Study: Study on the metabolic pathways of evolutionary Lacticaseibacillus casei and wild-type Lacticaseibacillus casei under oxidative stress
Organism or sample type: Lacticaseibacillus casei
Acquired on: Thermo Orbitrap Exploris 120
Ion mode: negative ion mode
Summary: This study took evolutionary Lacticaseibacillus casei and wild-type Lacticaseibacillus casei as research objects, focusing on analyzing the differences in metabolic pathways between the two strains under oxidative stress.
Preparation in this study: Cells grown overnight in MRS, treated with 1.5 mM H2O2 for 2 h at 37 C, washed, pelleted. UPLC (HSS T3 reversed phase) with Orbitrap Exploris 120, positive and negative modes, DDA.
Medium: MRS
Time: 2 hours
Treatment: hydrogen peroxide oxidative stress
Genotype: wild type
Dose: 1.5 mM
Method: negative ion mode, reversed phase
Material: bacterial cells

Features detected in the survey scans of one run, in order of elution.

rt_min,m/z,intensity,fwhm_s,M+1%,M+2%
1.95,343.210,5.0e5,3,14,-
1.96,327.168,7.9e5,7,-,-
1.97,146.939,1.6e6,47,-,-
1.97,288.157,1.3e6,4,13,-
1.98,415.231,7.6e5,3,22,-
1.98,187.861,4.4e5,25,-,-
1.98,190.929,2.2e6,48,-,-
1.98,258.146,2.2e6,3,12,-
1.98,281.089,7.3e5,4,11,-
1.99,429.145,5.1e5,8,19,-
1.99,180.900,4.2e5,34,-,-
2.00,198.936,1.4e6,43,-,-
2.00,164.836,9.7e5,25,-,-
2.00,346.162,1.2e6,3,16,-
2.00,302.136,7.5e5,4,14,-
2.01,160.842,2.9e6,25,-,-
2.01,197.808,1.3e6,16,-,-
2.01,195.811,1.0e6,16,-,-
2.01,199.805,6.6e5,11,-,-
2.01,608.269,1.1e6,24,-,-
2.01,112.986,7.0e5,19,-,-
2.02,162.839,2.7e6,25,-,-
2.02,117.019,9.6e5,3,-,-
2.02,364.199,2.1e6,12,20,-
2.02,276.099,1.8e6,5,16,-
2.02,312.076,5.0e5,4,15,30
2.04,115.040,8.3e5,1,8,-
2.04,249.088,5.7e5,4,16,-
2.05,102.949,5.0e5,26,-,-
2.05,480.173,4.6e5,4,27,-
2.06,277.119,2.2e6,3,14,-
2.06,452.179,6.5e5,13,-,-
2.06,332.183,6.2e5,4,-,-
2.07,357.214,9.6e5,3,-,-
2.07,601.241,4.4e5,5,33,-
2.07,244.130,3.3e6,3,11,-
2.07,497.237,9.5e5,7,29,-
2.08,96.960,2.9e6,1,-,-
2.08,332.146,1.7e6,4,17,-
2.08,322.154,1.7e6,2,18,35
2.08,188.056,1.3e6,5,-,-
2.08,280.107,5.6e5,2,-,-
2.08,286.177,3.5e6,2,13,-
2.08,129.056,1.4e6,171,-,-
2.09,566.258,1.2e6,7,29,-
2.09,72.993,1.0e6,18,-,-
2.09,315.167,8.8e5,3,12,-
2.09,100.004,5.9e5,19,-,-
2.09,611.279,5.8e5,3,-,-
2.09,316.151,3.3e6,3,14,5
2.09,345.178,9.9e5,3,17,-
2.09,352.164,7.5e5,5,19,33
2.09,653.256,7.2e5,3,30,-
2.09,446.189,4.1e5,3,-,-
2.09,354.144,4.0e5,3,-,-
2.10,324.133,8.5e5,2,-,-
2.10,180.067,8.4e5,4,-,-
2.10,431.076,8.0e5,5,26,-
2.10,428.068,5.6e5,6,-,-
2.10,278.104,5.3e5,4,-,-
2.10,288.157,3.4e6,3,12,-
2.10,217.119,3.4e6,2,8,-
2.10,344.135,1.6e6,3,16,-
2.10,373.173,1.4e6,4,15,-
2.10,213.125,1.3e6,5,-,-
2.10,593.147,1.3e6,4,37,-
2.10,117.019,1.2e6,5,-,-
2.10,440.179,1.1e6,5,-,-
2.10,389.120,8.4e5,5,21,-
2.10,372.189,7.8e5,3,17,-
2.10,115.040,7.8e5,15,-,-
2.10,301.970,6.2e5,6,15,-
2.11,75.009,3.2e6,2,-,-
2.11,96.960,2.8e6,6,-,-
2.11,416.021,1.0e6,5,21,34
2.11,437.083,9.0e5,4,27,-
2.11,548.149,7.9e5,4,40,18
2.11,214.072,6.5e5,4,15,-
2.11,338.136,6.5e5,3,-,-
2.11,427.080,5.5e5,4,21,-
2.11,232.059,5.5e5,5,-,-
2.11,377.193,5.3e5,5,19,-
2.11,627.275,5.1e5,21,33,-
2.11,428.215,4.9e5,3,-,-
2.11,196.062,4.7e5,4,-,-
2.11,419.047,1.6e6,5,22,37
2.11,712.221,1.0e6,3,52,-
2.11,545.123,9.1e5,5,-,-
2.11,287.089,8.3e5,4,-,-
2.11,358.092,7.2e5,4,21,-
2.12,289.945,1.6e6,6,12,66
2.12,111.009,7.4e5,6,-,-
2.12,474.073,7.3e5,6,27,-
2.12,301.152,6.5e5,4,-,-
2.12,101.024,2.2e6,46,-,-
2.12,299.973,2.0e6,6,15,-
2.12,302.136,1.3e6,3,15,-
2.12,129.019,1.1e6,21,-,-
2.12,554.258,8.3e5,10,33,-
2.12,274.141,2.4e6,3,11,-
2.12,346.162,1.6e6,4,14,-
2.12,277.060,1.4e6,4,13,32
2.12,318.010,1.1e6,6,-,-
2.12,241.083,6.1e5,4,-,-
2.12,937.452,4.2e5,12,-,-
2.13,119.035,8.4e5,9,-,-
2.13,188.093,7.1e5,4,-,-
2.13,88.004,7.0e5,81,-,-
2.13,406.183,5.0e5,5,-,-
2.13,403.184,4.3e5,4,-,-
2.14,336.156,4.2e5,5,-,-
2.15,302.172,1.9e6,3,14,-
2.15,122.025,4.3e5,17,-,-
2.17,187.109,4.1e5,5,-,-
2.19,129.019,9.8e5,11,-,-
2.19,96.960,2.5e6,5,-,-
2.20,471.221,1.1e6,10,23,-
2.20,359.157,8.9e5,5,-,-
2.21,616.259,5.2e5,7,-,-
2.21,374.157,4.9e5,5,18,-
2.22,509.237,1.5e6,13,26,-
2.23,235.073,9.0e5,4,13,-
2.23,131.035,6.3e5,11,-,-
2.23,309.109,4.1e5,4,-,-
2.23,270.110,4.5e5,5,-,-
2.25,694.279,9.9e5,6,36,-
2.25,219.078,2.6e6,5,12,-
2.25,112.986,6.8e5,2,-,-
2.27,119.035,7.5e5,8,-,-
2.27,248.033,7.3e5,4,13,38
2.27,301.152,8.2e5,4,15,-
2.27,258.146,7.9e5,4,15,-
2.28,117.019,9.2e5,11,-,-
2.28,212.057,2.2e6,4,10,-
2.28,288.157,2.0e6,4,12,-
2.28,626.243,8.5e5,8,-,-
2.29,198.936,1.4e6,37,-,-
2.29,112.986,6.9e5,3,-,-
2.29,121.030,4.6e5,21,-,-
2.31,387.189,8.8e5,4,15,-
2.31,115.040,6.4e5,1,10,-
2.31,201.125,5.2e5,3,10,-
2.32,244.130,2.3e6,4,12,-
2.34,207.931,4.5e5,43,-,-
2.34,72.993,8.1e5,3,-,-
2.34,119.035,5.8e5,1,-,-
2.34,121.030,4.7e5,4,-,-
2.35,213.088,1.0e6,4,10,-
2.35,296.125,6.6e5,8,13,-
2.35,332.146,2.3e6,4,14,2
2.36,146.939,1.7e6,30,-,-
2.36,180.900,4.2e5,34,-,-
2.36,119.035,6.4e5,4,-,-
2.36,284.162,4.4e5,4,19,-
2.38,160.842,3.2e6,32,-,-
2.38,162.839,3.0e6,32,4,-
2.38,346.162,1.9e6,5,14,3
2.38,102.949,4.7e5,36,-,-
2.39,96.960,2.2e6,4,-,-
2.39,467.190,1.0e6,7,21,-
2.40,277.083,2.4e6,5,15,-
2.40,190.929,2.1e6,36,-,-
2.42,288.157,9.2e5,5,-,-
2.42,222.077,1.4e6,6,12,-
2.42,117.019,9.7e5,1,-,-
2.42,121.030,4.5e5,3,-,-
2.43,187.861,5.3e5,27,-,-
2.43,388.172,1.0e6,4,18,-
2.44,122.025,4.4e5,5,-,-
2.45,164.836,9.6e5,33,-,-
2.45,117.019,9.2e5,6,-,-
2.45,119.035,6.2e5,6,-,-
2.45,302.136,6.3e5,4,16,-
2.46,467.226,6.3e5,6,24,-
2.46,371.194,5.5e5,6,-,-
2.47,131.035,1.3e6,6,5,-
2.47,96.960,1.9e6,4,-,-
2.47,351.144,4.9e5,4,18,25
2.48,430.194,8.7e5,6,22,-
2.48,274.141,4.8e5,4,-,-
2.48,217.119,1.5e6,4,9,-
2.48,286.177,7.2e5,4,16,-
2.49,360.178,5.3e5,4,-,-
2.49,302.172,4.5e5,4,12,-
2.49,330.167,1.3e6,4,12,-
2.49,326.136,8.1e5,6,16,-
2.49,231.135,5.3e5,4,11,-
2.50,72.993,8.0e5,3,-,-
2.50,287.034,4.3e5,4,-,-
2.51,683.264,4.2e5,8,33,-
2.52,112.986,6.4e5,2,-,-
2.52,156.067,1.2e6,5,9,-
2.52,354.131,8.0e5,7,15,-
2.53,332.183,1.2e6,4,16,-
2.53,428.215,1.0e6,6,-,-
2.53,293.114,2.1e6,4,-,-
2.53,349.162,7.1e5,5,16,-
2.53,72.993,7.0e5,2,-,-
2.54,117.019,8.6e5,4,-,-
2.55,525.232,5.3e5,6,-,-
